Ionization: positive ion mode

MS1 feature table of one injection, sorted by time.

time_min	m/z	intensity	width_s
8.46	166.104	7.6e3	41
8.46	236.070	7.1e3	10
8.46	737.512	5.3e3	4
8.47	406.264	5.9e3	3
8.47	567.378	9.8e3	3
8.47	118.122	8.2e3	3
8.48	693.490	9.5e3	4
8.48	688.537	1.6e4	4
8.48	230.141	3.7e3	3
8.50	644.508	2.1e4	4
8.50	649.464	1.7e4	4
8.50	638.608	3.5e3	3
8.51	209.202	2.4e4	2
8.51	284.296	2.3e4	2
8.51	332.334	1.8e4	1
8.51	167.992	5.5e3	2
8.51	132.053	5.0e3	2
8.51	382.315	4.4e3	3
8.51	205.108	3.3e3	2
8.51	359.240	8.1e3	56
8.51	628.518	4.1e3	2
8.52	517.387	2.6e4	4
8.52	600.482	2.3e4	4
8.52	556.457	1.9e4	4
8.52	229.139	1.0e4	12
8.52	261.130	9.3e3	33
8.52	584.487	5.7e3	4
8.52	471.330	4.4e3	19
8.52	311.256	4.2e3	15
8.52	628.510	3.5e3	4
8.52	512.429	7.3e3	4
8.52	540.464	5.6e3	3
8.52	621.439	5.2e3	10
8.53	811.603	4.8e3	8
8.53	669.420	4.1e3	3
8.53	744.575	3.3e3	9
8.54	158.026	8.7e3	30
8.54	613.480	4.9e3	10
8.55	433.270	6.0e3	8
8.55	247.163	4.5e3	7
8.55	230.141	3.4e3	6
8.56	357.137	7.6e3	23
8.57	138.102	7.0e3	69
8.58	788.608	4.9e3	2
8.59	413.473	2.3e4	3
8.59	149.023	1.6e4	4
8.59	429.240	7.0e3	3
8.59	167.032	4.2e3	4
8.59	121.028	4.1e3	3
8.60	280.095	3.3e3	4
8.60	788.618	4.5e3	9
8.60	762.603	4.5e3	3
8.63	220.023	6.4e3	26
8.64	669.414	4.4e3	8
8.64	762.588	4.1e3	9
8.64	401.339	4.1e3	3
8.64	349.183	3.8e3	31
8.64	261.133	8.7e3	3
8.65	550.627	8.3e3	5
8.65	754.538	4.4e3	5
8.66	234.040	2.2e4	62
8.66	459.302	8.9e3	3
8.66	481.280	4.6e3	3
8.66	533.388	4.4e3	13
8.66	403.235	4.3e3	3
8.66	158.153	3.4e3	10
8.66	261.130	9.1e3	12
8.67	247.167	3.4e3	1
8.70	236.070	5.4e3	3
8.71	229.139	8.0e3	36
8.75	321.314	5.9e3	3
8.80	236.073	4.3e3	2
8.84	236.070	4.2e3	12
8.86	419.311	3.5e3	6
8.86	560.497	3.4e3	7
8.86	441.297	6.4e3	6
8.87	520.508	6.1e3	6
8.87	419.317	4.0e3	7
8.88	261.127	6.2e3	4
8.93	359.244	3.4e3	4
8.95	166.100	5.6e3	2
8.97	248.059	3.4e3	3
9.00	284.297	2.6e4	3
9.00	332.333	2.0e4	3
9.00	316.930	7.3e3	2
9.00	167.991	6.4e3	1
9.00	262.132	3.3e3	2
9.01	234.040	1.9e4	12
9.01	785.585	7.4e3	20
9.02	149.930	1.8e4	70
9.02	620.438	5.0e3	3
9.02	248.055	3.7e3	4
9.02	261.130	6.3e3	8
9.03	444.328	3.6e3	6
9.04	359.243	3.8e3	3
9.06	220.023	5.7e3	9
9.10	359.237	3.3e3	9
9.10	444.330	3.4e3	24
9.14	220.023	5.5e3	4
9.14	620.435	3.8e3	25
